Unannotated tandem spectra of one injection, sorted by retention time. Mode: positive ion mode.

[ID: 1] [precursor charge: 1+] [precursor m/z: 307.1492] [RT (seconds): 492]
# mz;INTENSITY
289.1433;100
175.0375;13
271.1306;10
189.0552;4
187.0405;4

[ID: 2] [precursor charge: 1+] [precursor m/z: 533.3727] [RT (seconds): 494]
# mz;INTENSITY
533.3805;100
317.2068;28
319.2241;8
69.0674;4
81.0699;4
88.0379;3
61.0541;3
318.0127;2
253.0129;2
274.1636;2
469.6893;2
382.3199;2
271.1384;2
531.6666;2

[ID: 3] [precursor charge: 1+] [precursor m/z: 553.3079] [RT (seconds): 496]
# mz;INTENSITY
395.1847;100
507.3097;69
285.0756;16
553.3122;11
409.1973;10
325.1065;8
297.0741;8
311.0900;8
299.0907;7
377.1750;7
396.1865;7
295.0616;6
423.2122;5
441.1906;5
165.0168;5
271.0567;4
286.0813;4
242.1655;4
55.0534;4
383.1906;3
423.1800;3

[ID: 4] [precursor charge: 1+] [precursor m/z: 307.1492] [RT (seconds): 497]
# mz;INTENSITY
289.1426;100
175.0392;15
271.1328;14
187.0367;6
189.0539;4
261.1481;3

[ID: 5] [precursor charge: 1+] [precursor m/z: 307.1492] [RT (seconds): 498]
# mz;INTENSITY
289.1429;100
175.0387;22
271.1325;15
187.0390;6
189.0551;4

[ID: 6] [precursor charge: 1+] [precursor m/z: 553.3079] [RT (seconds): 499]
# mz;INTENSITY
395.1836;100
507.3082;75
285.0749;16
553.3118;12
293.0770;11
377.1700;11
187.0737;10
474.2692;10
297.0746;10
283.0582;9
314.1148;9
409.1967;8
138.1352;7
322.1989;7
258.1624;7
296.0670;7
83.0863;7
441.1849;6
69.0684;6
309.0707;6
269.0877;6
165.0218;5
297.1082;4
423.2229;3
381.1644;3

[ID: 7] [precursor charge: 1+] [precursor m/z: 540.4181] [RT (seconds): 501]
# mz;INTENSITY
540.4260;100
340.3204;59
123.1154;14
300.2926;6
255.0740;5
67.0528;4
283.2623;4
62.0577;2
456.2010;2
309.0883;2
379.2338;2

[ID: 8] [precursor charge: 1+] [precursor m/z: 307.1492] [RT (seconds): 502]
# mz;INTENSITY
289.1432;100
271.1335;18
175.0397;17
187.0377;8
201.0535;6
189.0547;5

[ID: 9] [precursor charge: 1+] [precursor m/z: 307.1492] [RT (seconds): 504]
# mz;INTENSITY
289.1435;100
271.1328;17
175.0376;16
187.0367;8
247.1326;4

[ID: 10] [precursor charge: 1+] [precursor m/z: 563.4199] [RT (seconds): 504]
# mz;INTENSITY
563.4269;100
319.2234;14
133.0645;6
284.1816;2
501.2577;2
320.2317;1

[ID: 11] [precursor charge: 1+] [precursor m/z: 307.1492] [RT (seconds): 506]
# mz;INTENSITY
289.1433;100
271.1329;17
175.0390;14
187.0381;6
201.0566;3
261.1478;3

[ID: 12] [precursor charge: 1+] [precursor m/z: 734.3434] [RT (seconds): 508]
# mz;INTENSITY
440.1688;100
277.1783;68
716.3408;54
185.1114;10
654.3740;7
704.5274;6
461.1729;4
459.1947;3
460.0985;3
323.2623;3

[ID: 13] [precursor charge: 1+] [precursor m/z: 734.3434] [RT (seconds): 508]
# mz;INTENSITY
213.1019;100
277.1782;44
228.0746;29
440.1700;28
185.1073;19
163.0751;14
240.0764;8
289.1391;7
175.0716;6
259.1631;6
377.3179;5
299.0477;4
214.1077;4
55.0551;4
225.1273;4
422.1573;3
485.1776;3

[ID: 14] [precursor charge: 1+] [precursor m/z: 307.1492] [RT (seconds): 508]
# mz;INTENSITY
289.1441;100
175.0364;22
271.1320;11
55.0535;5
290.1443;4
189.0510;3

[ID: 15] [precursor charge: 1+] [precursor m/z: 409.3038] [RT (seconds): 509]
# mz;INTENSITY
186.2222;100
267.1755;96
391.2982;22
283.1721;13
187.2253;10
259.1634;7
163.1456;7
335.2367;6
321.2178;6
368.2668;5
97.0999;5
223.1481;5
381.3075;4
285.1852;4
229.1566;4
226.1711;4
171.1142;4
269.2242;4
214.1334;3
241.1598;3

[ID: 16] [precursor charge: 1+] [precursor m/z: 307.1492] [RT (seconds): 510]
# mz;INTENSITY
289.1440;100
175.0391;14
271.1327;14
187.0382;6
191.0331;5
290.1465;4

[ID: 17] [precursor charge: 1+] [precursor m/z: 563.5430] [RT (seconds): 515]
# mz;INTENSITY
282.2792;100
265.2521;22
247.2410;11
283.2840;5
97.0999;5
191.1758;5
81.0698;4
184.1639;4
100.0750;4
97.0623;4
57.0707;4
142.1216;4
67.0525;3
179.1748;3
181.1558;3
212.2008;3

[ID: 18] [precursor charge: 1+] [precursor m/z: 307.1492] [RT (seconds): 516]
# mz;INTENSITY
289.1432;100
271.1322;15
175.0383;14
215.0703;6
187.0404;5
189.0544;4
201.0533;4
290.1504;4
193.0486;4
55.0544;4
191.0325;3

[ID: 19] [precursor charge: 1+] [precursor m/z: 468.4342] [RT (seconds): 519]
# mz;INTENSITY
468.4412;100
440.7927;3
328.3174;3
427.6648;1
368.3546;1

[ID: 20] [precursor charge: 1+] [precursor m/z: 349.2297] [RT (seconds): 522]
# mz;INTENSITY
349.2344;100
235.1302;56
249.1454;16
331.1866;14
209.1138;4
195.0980;4
303.1560;3
106.0391;2
275.1206;2

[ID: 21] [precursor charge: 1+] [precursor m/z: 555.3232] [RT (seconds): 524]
# mz;INTENSITY
509.3263;100
397.2000;28
381.2052;13
271.0960;6
491.3142;5
270.0873;5
57.0696;5
379.1904;4
510.3271;3
385.2013;3

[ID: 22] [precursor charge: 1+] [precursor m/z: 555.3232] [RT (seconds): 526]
# mz;INTENSITY
509.3255;100
397.2007;28
381.2049;10
271.0961;6
270.0877;6
491.3124;6
57.0696;4
510.3248;4
379.1905;3

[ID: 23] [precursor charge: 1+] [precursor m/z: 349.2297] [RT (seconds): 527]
# mz;INTENSITY
349.2342;100
235.1315;63
249.1470;30
331.1870;29
195.0986;9
209.1149;8
150.0987;4
220.0713;3
207.0618;2

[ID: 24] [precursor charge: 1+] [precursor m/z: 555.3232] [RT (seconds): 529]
# mz;INTENSITY
509.3261;100
397.2014;33
381.2051;13
271.0954;8
491.3153;8
270.0887;7
379.1909;5
510.3311;5
57.0700;5
257.0810;3

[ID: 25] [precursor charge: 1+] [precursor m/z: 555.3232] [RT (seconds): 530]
# mz;INTENSITY
509.3253;100
397.1986;28
381.2050;12
57.0685;7
271.0967;7
491.3125;6
510.3271;5
270.0895;5
379.1923;4
299.0898;4
385.1997;3

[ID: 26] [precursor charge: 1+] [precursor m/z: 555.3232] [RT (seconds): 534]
# mz;INTENSITY
509.3254;100
397.2000;27
381.2049;11
271.0970;9
379.1891;6
270.0879;6
491.3102;5
69.0694;4
510.3283;4
161.0583;3

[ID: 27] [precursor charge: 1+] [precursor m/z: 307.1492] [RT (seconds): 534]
# mz;INTENSITY
289.1427;100
271.1335;11
175.0396;10
187.0383;6
189.0550;4
290.1463;3

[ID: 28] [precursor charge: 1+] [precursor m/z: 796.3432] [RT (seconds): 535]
# mz;INTENSITY
440.1711;100
458.1824;46
441.1763;8
379.3327;4
307.1531;3
213.1034;3

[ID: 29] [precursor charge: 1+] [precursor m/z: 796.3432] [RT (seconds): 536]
# mz;INTENSITY
213.1025;100
289.1438;42
440.1713;36
228.0778;29
307.1538;26
185.1081;11
214.1071;4
240.0748;4

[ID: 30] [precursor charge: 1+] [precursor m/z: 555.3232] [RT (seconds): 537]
# mz;INTENSITY
509.3258;100
397.1999;17
381.2050;14
271.0958;7
379.1865;6
69.0691;5
270.0871;5
57.0685;5
491.3168;4
269.0822;4
283.0937;3
393.2030;3
88.0382;3
299.0940;3

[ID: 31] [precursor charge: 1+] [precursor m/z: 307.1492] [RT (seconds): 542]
# mz;INTENSITY
289.1436;100
175.0394;19
271.1335;18
187.0368;5
67.0549;5
57.0685;4
97.0998;4

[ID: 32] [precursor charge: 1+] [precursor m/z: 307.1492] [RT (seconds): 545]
# mz;INTENSITY
289.1438;100
175.0396;14
271.1326;12
187.0395;4

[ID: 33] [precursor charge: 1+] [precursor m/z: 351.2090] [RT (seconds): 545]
# mz;INTENSITY
351.2129;100
333.2045;23
195.0998;20
209.1155;8
277.1414;8
144.0563;5
287.1228;4
333.1342;3
209.1305;3
86.0590;3
291.1574;3
181.0440;2
289.2155;2
248.1383;2
223.1323;2
307.2253;2
151.0655;2
263.1285;1
349.3429;1
235.1255;1

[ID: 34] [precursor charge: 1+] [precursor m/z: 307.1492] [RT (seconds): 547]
# mz;INTENSITY
289.1430;100
175.0399;11
271.1301;11
187.0387;6
201.0537;6
55.0549;3
261.1526;3
215.0704;3

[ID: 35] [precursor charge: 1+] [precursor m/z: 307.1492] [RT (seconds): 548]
# mz;INTENSITY
289.1425;100
175.0395;18
271.1331;13
187.0364;8
189.0543;7
174.0263;3

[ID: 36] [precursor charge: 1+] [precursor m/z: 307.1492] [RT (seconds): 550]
# mz;INTENSITY
289.1427;100
175.0382;17
271.1311;13
189.0550;5
261.1421;3

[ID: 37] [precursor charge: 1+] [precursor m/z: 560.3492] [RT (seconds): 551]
# mz;INTENSITY
560.3570;100
427.3207;62
134.0443;54
409.3084;17
393.3147;13
542.3431;11
391.3002;11
401.3061;10
69.0683;8
348.2851;8
57.0684;8
95.0845;8
410.3155;7
364.3050;7
116.0338;7
209.1259;6
381.3119;6
428.3202;6
197.1327;6
125.1299;6
285.1852;5
327.2168;5
269.1851;5
147.1157;5
349.2848;4
173.0974;4
267.1754;4
363.3027;4

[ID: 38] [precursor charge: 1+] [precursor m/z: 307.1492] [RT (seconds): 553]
# mz;INTENSITY
289.1427;100
175.0380;23
271.1336;17
215.0675;7
189.0506;4
201.0541;4

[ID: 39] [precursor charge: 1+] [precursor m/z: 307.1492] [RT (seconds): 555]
# mz;INTENSITY
289.1429;100
175.0398;16
271.1323;12
189.0540;8
261.1497;6
191.0324;4
233.0811;4

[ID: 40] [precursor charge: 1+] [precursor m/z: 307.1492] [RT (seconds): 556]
# mz;INTENSITY
289.1440;100
175.0398;13
271.1322;8

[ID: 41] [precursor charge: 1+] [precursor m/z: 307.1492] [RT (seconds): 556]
# mz;INTENSITY
289.1432;100
271.1331;17
175.0386;11
187.0361;9
215.0652;6

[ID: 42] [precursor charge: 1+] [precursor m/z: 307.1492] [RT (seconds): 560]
# mz;INTENSITY
289.1431;100
271.1322;16
187.0368;15
175.0364;13
201.0490;6
189.0558;5
307.1528;4
141.0542;4
91.0528;4
261.1476;3

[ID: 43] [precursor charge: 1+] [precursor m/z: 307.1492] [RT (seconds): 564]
# mz;INTENSITY
289.1434;100
271.1331;16
175.0392;11
261.1475;7
97.0998;5
187.0367;4
201.0547;4

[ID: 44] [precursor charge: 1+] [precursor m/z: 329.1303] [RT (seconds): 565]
# mz;INTENSITY
329.1334;100
311.1235;34
102.0901;15
199.1515;4

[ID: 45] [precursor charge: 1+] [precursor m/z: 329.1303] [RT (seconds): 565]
# mz;INTENSITY
311.1218;100
329.1264;51
242.0247;38
57.0681;13
255.0125;11
75.0281;7
311.2123;5
311.1913;4

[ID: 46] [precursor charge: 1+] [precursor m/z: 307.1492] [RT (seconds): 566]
# mz;INTENSITY
289.1433;100
175.0390;21
271.1331;18
187.0399;9
201.0529;4
193.0488;4
261.1479;4
168.0872;3

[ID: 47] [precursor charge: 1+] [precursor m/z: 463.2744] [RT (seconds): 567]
# mz;INTENSITY
355.2245;100
463.2784;63
171.0887;32
172.0983;20
254.1194;15
352.9294;9
131.0467;4

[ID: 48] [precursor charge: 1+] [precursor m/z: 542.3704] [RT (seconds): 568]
# mz;INTENSITY
102.0907;100
60.0435;48
409.3107;13
227.1409;5
101.0695;4
58.0645;4
524.3392;4
43.0162;3
501.2112;3

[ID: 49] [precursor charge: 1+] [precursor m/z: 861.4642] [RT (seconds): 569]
# mz;INTENSITY
567.3284;100
555.3309;33
521.3245;27
509.3223;23
843.4642;10
583.3171;7
149.0962;7
522.3339;6
503.3181;6
251.1196;5
797.4057;5
852.8852;4
163.0745;3
121.0642;3
568.3309;3

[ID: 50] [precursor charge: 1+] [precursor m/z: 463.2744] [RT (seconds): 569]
# mz;INTENSITY
355.2210;100
356.2220;54
98.9817;47
463.2764;42
69.0682;34
55.0547;34
98.9616;24
355.6745;17
62.9813;16
149.0544;9
131.0475;7

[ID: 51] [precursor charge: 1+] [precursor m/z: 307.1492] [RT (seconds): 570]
# mz;INTENSITY
289.1432;100
175.0384;16
271.1328;15
187.0396;12
191.0322;5
307.1473;4
43.0176;4
290.1443;3

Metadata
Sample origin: Penicillium atrosanguineum
Instrument: 6545 Q-TOF LC/MS
Study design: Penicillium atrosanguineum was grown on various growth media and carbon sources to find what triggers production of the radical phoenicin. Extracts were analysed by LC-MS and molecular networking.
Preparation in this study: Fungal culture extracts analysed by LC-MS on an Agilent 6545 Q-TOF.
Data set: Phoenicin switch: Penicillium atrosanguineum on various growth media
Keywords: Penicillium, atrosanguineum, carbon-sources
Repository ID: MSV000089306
